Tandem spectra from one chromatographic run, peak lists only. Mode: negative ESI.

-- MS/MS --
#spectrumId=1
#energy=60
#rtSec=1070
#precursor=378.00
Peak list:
174.96|100
168.99|22
146.40|15
115.67|14
105.93|14
93.69|13
115.69|11
77.43|10
374.77|9
77.44|9
93.71|9
115.65|9
146.43|8
146.37|8
66.05|8
101.75|8
93.68|7
100.00|7
105.91|7
77.42|7
86.55|7
191.21|7

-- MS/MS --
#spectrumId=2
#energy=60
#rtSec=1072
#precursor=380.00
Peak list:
174.96|100
146.39|10
105.92|10
115.66|9
374.74|8
93.68|7
77.43|7
101.74|7
77.42|7
66.05|7
100.00|6
242.94|5

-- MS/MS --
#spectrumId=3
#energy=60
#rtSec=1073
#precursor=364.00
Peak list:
164.93|100
158.98|51
115.66|49
146.38|49
166.92|45
105.91|44
115.68|40
93.68|36
77.42|35
93.70|34
101.74|31
77.44|30
115.64|29
93.67|29
307.12|29
101.77|28
146.41|26
135.90|26
77.41|25
101.75|25
146.35|25
108.03|24

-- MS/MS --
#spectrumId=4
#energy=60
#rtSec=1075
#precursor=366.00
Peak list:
146.38|100
115.66|98
105.92|91
93.68|83
307.12|77
166.92|75
77.42|72
174.96|56
101.74|55
66.05|52
100.00|48

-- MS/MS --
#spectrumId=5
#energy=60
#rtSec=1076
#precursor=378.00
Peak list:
174.96|100
168.99|22
115.65|15
105.91|14
146.37|13
93.68|12
77.42|10
101.73|9
374.71|8
101.76|6
100.00|6
191.18|6
66.05|5

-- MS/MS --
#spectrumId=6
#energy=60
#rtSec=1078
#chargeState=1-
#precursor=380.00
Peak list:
174.96|100
146.37|10
105.91|10
115.64|10
93.67|8
115.63|8
101.72|7
66.05|7
77.41|7
374.70|7
100.00|6
146.96|6
146.40|6

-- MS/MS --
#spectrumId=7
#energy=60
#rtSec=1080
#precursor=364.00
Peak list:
164.93|100
158.98|56
115.65|48
307.12|48
166.92|47
105.91|43
146.37|42
93.68|36
105.91|31
146.36|31
115.64|30
77.42|30
101.73|30
115.67|28
146.39|27
66.05|27
93.66|27
77.43|27
115.62|27
93.69|26
100.00|25
294.88|25

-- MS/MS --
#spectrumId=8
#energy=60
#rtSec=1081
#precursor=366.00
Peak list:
146.36|100
105.91|97
115.65|87
307.12|75
93.67|69
115.62|65
77.43|61
115.67|60
101.72|59
93.66|59
77.42|58
101.75|56
146.39|55
93.69|53
146.33|51
77.41|51
105.92|51
105.89|50
166.92|47
86.53|38
174.96|36
100.00|36

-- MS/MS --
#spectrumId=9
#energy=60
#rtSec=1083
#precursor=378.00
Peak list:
174.96|100
168.99|15
146.36|15
115.65|14
105.91|14
93.67|11
77.43|11
101.76|10
101.72|10
374.69|9
191.17|6
242.94|6
100.00|6
66.05|6

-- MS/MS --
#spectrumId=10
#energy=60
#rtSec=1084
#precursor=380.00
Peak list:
174.96|100
115.64|13
146.35|13
105.90|12
93.66|11
77.42|9
101.72|9
101.75|7
374.67|7
191.16|6
66.05|6
108.03|6
86.52|6
100.00|5

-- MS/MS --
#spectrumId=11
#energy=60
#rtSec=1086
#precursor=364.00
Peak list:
164.93|100
115.64|62
105.91|62
158.98|60
146.37|59
93.67|50
307.12|39
77.41|38
166.92|37
101.75|33
101.72|32
349.17|29
86.53|26

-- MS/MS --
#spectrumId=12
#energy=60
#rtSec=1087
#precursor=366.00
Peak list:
146.36|100
115.64|98
105.90|92
93.67|73
307.12|71
115.62|70
115.66|69
101.72|64
166.92|64
77.41|61
93.68|61
349.17|58
146.33|56
93.66|52
77.40|51
146.38|50
105.92|48
100.00|48
115.63|47
77.42|47
66.05|46
101.75|45

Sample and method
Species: Homo sapiens
MS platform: Thermo Scientific LTQ Orbitrap XL
This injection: clinical group: sepsis-induced indirect ARDS; method: S1P LC-MS/MS; material: serum; factor: eARDS
Data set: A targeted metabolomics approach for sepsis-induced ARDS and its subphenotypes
